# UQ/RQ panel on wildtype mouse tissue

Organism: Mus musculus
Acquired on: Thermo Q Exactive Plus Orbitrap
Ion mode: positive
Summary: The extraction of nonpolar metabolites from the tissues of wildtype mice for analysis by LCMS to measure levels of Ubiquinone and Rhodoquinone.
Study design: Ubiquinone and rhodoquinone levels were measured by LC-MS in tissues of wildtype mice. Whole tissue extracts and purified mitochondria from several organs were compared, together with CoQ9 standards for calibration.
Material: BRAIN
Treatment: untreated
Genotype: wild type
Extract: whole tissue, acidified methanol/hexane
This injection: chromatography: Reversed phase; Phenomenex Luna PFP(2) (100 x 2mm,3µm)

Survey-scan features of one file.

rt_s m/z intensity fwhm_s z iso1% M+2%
5 788.544 1.8e5 3 - - -
8 774.571 1.5e5 8 - - -
15 733.572 1.8e5 2 - - -
16 663.454 2.1e6 1 1 58 17
16 883.773 9.3e5 1 - - -
16 874.786 7.9e5 1 1 57 -
16 872.772 6.1e5 1 - - -
16 900.802 5.3e5 1 - - -
16 898.785 5.1e5 1 - - -
16 876.799 4.9e5 1 - - -
16 848.769 3.8e5 1 - - -
16 680.480 3.6e5 1 1 38 12
16 601.520 2.5e6 1 1 43 -
16 603.534 2.4e6 1 1 39 27
16 855.743 1.2e6 1 1 54 -
16 857.757 1.1e6 1 1 55 -
16 881.759 8.4e5 1 - - -
16 905.606 7.6e5 1 1 49 -
16 620.437 4.5e5 1 1 38 8
16 853.728 4.2e5 1 - - -
16 645.546 2.6e5 1 1 48 -
16 600.509 2.1e5 1 - - -
16 617.512 2.1e5 2 1 39 -
16 873.636 1.9e5 2 - - -
16 647.437 1.9e5 2 1 49 -
16 619.528 1.6e5 3 1 38 -
16 691.462 1.4e5 1 - - -
16 669.544 1.2e5 1 - - -
16 630.634 1.1e5 2 - - -
16 733.577 1.8e5 1 - - -
17 733.566 1.9e5 2 - - -
17 733.573 1.8e5 4 - - -
22 733.578 1.6e5 3 - - -
26 812.604 1.9e5 1 - - -
28 873.641 3.0e5 5 1 50 19
28 847.626 1.0e5 4 1 47 -
28 832.589 2.4e5 6 - - -
28 718.539 1.4e6 22 1 44 -
28 720.552 5.3e5 7 - - -
28 733.563 3.2e5 2 - - -
28 816.702 1.3e5 5 1 28 -
28 820.593 1.1e5 4 1 54 32
29 768.554 9.8e6 17 1 48 13
29 810.600 2.1e6 4 1 47 -
29 786.600 2.1e6 4 1 45 -
29 788.622 1.1e6 4 1 44 -
29 813.692 4.9e5 4 - - -
29 763.600 4.6e5 4 1 15 -
29 812.622 4.3e5 3 - - -
29 881.607 1.1e5 5 1 58 25
29 839.653 1.0e5 1 - - -
29 834.602 2.8e6 4 1 53 -
29 784.585 1.3e6 6 1 47 -
29 748.541 1.9e5 6 - - -
29 838.631 1.8e5 1 - - -
29 774.605 2.5e5 6 1 51 -
29 917.568 1.4e5 2 1 52 -
29 893.566 1.7e5 2 1 54 -
29 776.559 2.9e6 7 1 51 17
29 744.555 8.6e5 8 1 46 -
30 812.600 1.6e5 1 - - -
30 813.680 2.7e5 3 - - -
31 812.543 1.5e5 3 - - -
31 748.525 1.2e5 2 - - -
38 733.599 1.5e5 2 - - -
38 796.581 1.9e5 8 - - -
39 726.544 1.3e5 40 - - -
39 774.600 1.2e5 5 - - -
39 719.543 4.2e5 54 - - -
40 751.547 1.0e5 16 - - -
40 748.540 1.0e5 8 - - -
40 733.594 1.6e5 3 - - -
40 812.597 1.1e5 2 - - -
41 794.561 7.9e5 49 1 27 -
41 788.611 4.8e5 6 - - -
42 832.594 1.8e5 6 1 55 -
42 782.570 1.3e6 8 1 47 -
42 808.589 3.7e5 7 1 51 -
42 806.575 3.1e5 7 1 51 -
42 856.576 2.2e5 2 1 55 -
42 766.540 1.4e5 65 - - -
42 740.522 1.1e5 6 - - -
42 804.562 1.0e5 7 1 44 -
43 858.521 2.0e5 6 1 62 -
43 812.542 1.8e5 18 1 60 -
43 820.533 1.1e5 1 - - -
43 909.543 1.5e5 4 1 54 25
44 904.593 3.2e5 37 - - -
44 874.784 1.5e5 5 - - -
44 796.544 2.3e5 3 - - -
44 820.525 1.8e5 4 - - -
45 828.487 1.7e5 3 1 49 -
45 852.481 1.7e5 4 - - -
45 848.555 3.1e5 4 1 50 34
45 874.513 2.9e5 2 - - -
45 925.518 2.0e5 4 1 54 30
45 868.464 1.3e5 3 1 51 -
45 846.530 1.1e5 3 - - -
45 798.540 2.3e6 4 1 48 -
45 806.501 8.0e5 3 1 46 -
